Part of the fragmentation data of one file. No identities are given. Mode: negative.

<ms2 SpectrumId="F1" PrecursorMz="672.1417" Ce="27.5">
<mz>609.1454 314.0429 299.0194 271.0245 61.9883 315.0490 610.1484 165.0191 300.0232 243.0301 121.0297 272.0274 71.0137 133.0142</mz>
<intensity>100.00 83.20 69.92 34.59 15.30 15.10 14.79 6.40 6.20 2.70 2.20 2.20 2.00 2.00</intensity>
</ms2>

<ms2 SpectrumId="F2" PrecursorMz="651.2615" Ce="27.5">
<mz>309.1454 180.0666 248.1289 310.1492 187.1128 93.0346 119.0502 132.0580 72.0090 163.0399 204.1388 74.0247 164.0480 161.0973 263.1397 202.1235</mz>
<intensity>100.00 28.20 8.90 8.10 6.50 5.80 4.20 4.20 4.00 3.60 3.40 3.30 2.90 2.70 2.70 2.20</intensity>
</ms2>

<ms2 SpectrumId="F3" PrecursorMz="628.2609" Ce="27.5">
<mz>61.9883 59.0138 211.1341 479.2639 71.0137 461.2550 209.1181 521.2777 101.0244</mz>
<intensity>100.00 28.71 3.70 3.20 3.10 2.70 2.20 2.20 2.00</intensity>
</ms2>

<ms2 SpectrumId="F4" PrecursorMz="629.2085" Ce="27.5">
<mz>629.2086 168.0063 149.9958 124.0166 125.0246 123.0089 169.0139 88.9880 61.9884 331.0675 96.9599 133.0145 95.0139 179.0349 70.0439 71.0138 115.0036 151.0018</mz>
<intensity>100.00 89.70 39.79 26.71 19.20 10.70 5.50 4.00 3.60 3.30 2.70 2.60 2.30 2.30 2.10 2.10 2.00 2.00</intensity>
</ms2>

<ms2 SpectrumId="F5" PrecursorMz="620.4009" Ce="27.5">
<mz>61.9883</mz>
<intensity>100.00</intensity>
</ms2>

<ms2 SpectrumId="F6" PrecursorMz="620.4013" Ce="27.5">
<mz>61.9883</mz>
<intensity>100.00</intensity>
</ms2>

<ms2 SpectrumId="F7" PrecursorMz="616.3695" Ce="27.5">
<mz>61.9883 255.2326 59.0137</mz>
<intensity>100.00 4.40 2.60</intensity>
</ms2>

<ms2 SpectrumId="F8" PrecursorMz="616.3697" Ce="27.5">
<mz>61.9883 553.3738 255.2326</mz>
<intensity>100.00 6.70 2.00</intensity>
</ms2>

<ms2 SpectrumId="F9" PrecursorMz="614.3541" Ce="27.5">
<mz>61.9883 315.1443 551.3573 197.1178</mz>
<intensity>100.00 5.10 3.70 3.30</intensity>
</ms2>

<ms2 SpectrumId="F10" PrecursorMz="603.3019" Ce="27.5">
<mz>88.9880 89.0244 60.9931 88.0041 161.0249 87.0088 59.0138</mz>
<intensity>100.00 42.80 18.10 6.40 2.70 2.30 2.00</intensity>
</ms2>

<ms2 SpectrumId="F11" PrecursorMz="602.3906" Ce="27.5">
<mz>61.9883</mz>
<intensity>100.00</intensity>
</ms2>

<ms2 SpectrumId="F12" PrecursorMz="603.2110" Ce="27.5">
<mz>116.9286 99.9258 117.0193 117.9287 73.0293 487.3278</mz>
<intensity>100.00 13.50 6.50 4.40 4.30 2.30</intensity>
</ms2>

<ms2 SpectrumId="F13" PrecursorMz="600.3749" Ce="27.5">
<mz>61.9883</mz>
<intensity>100.00</intensity>
</ms2>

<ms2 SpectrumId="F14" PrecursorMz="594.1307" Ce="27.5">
<mz>61.9883 307.0821 469.1342 157.0141 513.1256 175.0248 193.0503</mz>
<intensity>100.00 10.50 5.50 3.30 3.20 2.60 2.10</intensity>
</ms2>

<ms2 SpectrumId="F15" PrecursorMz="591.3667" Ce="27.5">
<mz>152.9966 61.9882 309.7498 69.9657 311.3430 230.0661 85.0053 95.9682</mz>
<intensity>100.00 97.11 80.12 79.92 74.14 73.29 69.71 68.36</intensity>
</ms2>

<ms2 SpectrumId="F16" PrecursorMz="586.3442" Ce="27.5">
<mz>61.9883</mz>
<intensity>100.00</intensity>
</ms2>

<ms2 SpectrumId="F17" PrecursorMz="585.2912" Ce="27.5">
<mz>88.9880 60.9930 89.0244 335.0190 193.0506 133.0143 263.0344 115.0034</mz>
<intensity>100.00 13.60 9.40 5.20 3.10 2.80 2.10 2.00</intensity>
</ms2>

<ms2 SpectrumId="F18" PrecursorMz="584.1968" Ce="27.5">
<mz>61.9883</mz>
<intensity>100.00</intensity>
</ms2>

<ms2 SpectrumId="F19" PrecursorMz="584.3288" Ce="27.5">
<mz>61.9883</mz>
<intensity>100.00</intensity>
</ms2>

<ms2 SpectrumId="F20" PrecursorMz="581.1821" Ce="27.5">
<mz>78.9590 581.1820 196.8947 115.9207 179.8921 116.9286 236.9259 180.9001 152.9958 178.8841 171.0061 235.9184 99.9258 563.1719 172.9542 490.1420 545.1599 310.9624</mz>
<intensity>100.00 94.68 46.29 40.41 39.11 29.20 28.59 26.29 25.90 15.50 12.50 11.00 10.40 8.80 6.10 5.80 5.80 5.70</intensity>
</ms2>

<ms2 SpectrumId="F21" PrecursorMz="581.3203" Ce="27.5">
<mz>61.9883</mz>
<intensity>100.00</intensity>
</ms2>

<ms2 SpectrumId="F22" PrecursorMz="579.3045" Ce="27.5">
<mz>61.9883</mz>
<intensity>100.00</intensity>
</ms2>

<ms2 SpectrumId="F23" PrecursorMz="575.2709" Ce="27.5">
<mz>88.9880 89.0244 60.9930 61.9882 88.0040 87.0085 59.0138 71.0138</mz>
<intensity>100.00 46.90 16.30 6.10 5.40 2.90 2.70 2.10</intensity>
</ms2>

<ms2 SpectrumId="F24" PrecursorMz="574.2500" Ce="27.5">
<mz>61.9883</mz>
<intensity>100.00</intensity>
</ms2>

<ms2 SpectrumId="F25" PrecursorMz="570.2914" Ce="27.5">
<mz>61.9883</mz>
<intensity>100.00</intensity>
</ms2>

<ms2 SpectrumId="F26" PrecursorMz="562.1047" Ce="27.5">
<mz>61.9883 481.0984 337.0560 499.1089 149.0607 237.0402 219.0294 259.0242 562.1060 482.1033</mz>
<intensity>100.00 28.59 13.90 10.20 9.40 6.30 4.20 4.00 2.40 2.10</intensity>
</ms2>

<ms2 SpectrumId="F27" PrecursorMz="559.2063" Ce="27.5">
<mz>61.9883 559.2060 80.9651 225.0072 94.9808 164.9862 125.0244 79.9573</mz>
<intensity>100.00 29.10 13.31 4.20 3.60 2.90 2.20 2.10</intensity>
</ms2>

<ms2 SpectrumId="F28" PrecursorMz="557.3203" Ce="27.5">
<mz>61.9883 116.9286</mz>
<intensity>100.00 2.50</intensity>
</ms2>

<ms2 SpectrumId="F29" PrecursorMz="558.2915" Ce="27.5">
<mz>61.9883 80.9651</mz>
<intensity>100.00 3.10</intensity>
</ms2>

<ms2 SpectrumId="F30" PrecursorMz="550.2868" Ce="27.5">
<mz>61.9883</mz>
<intensity>100.00</intensity>
</ms2>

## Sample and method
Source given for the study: Solanum nigrum
Instrument: Q Exactive
Data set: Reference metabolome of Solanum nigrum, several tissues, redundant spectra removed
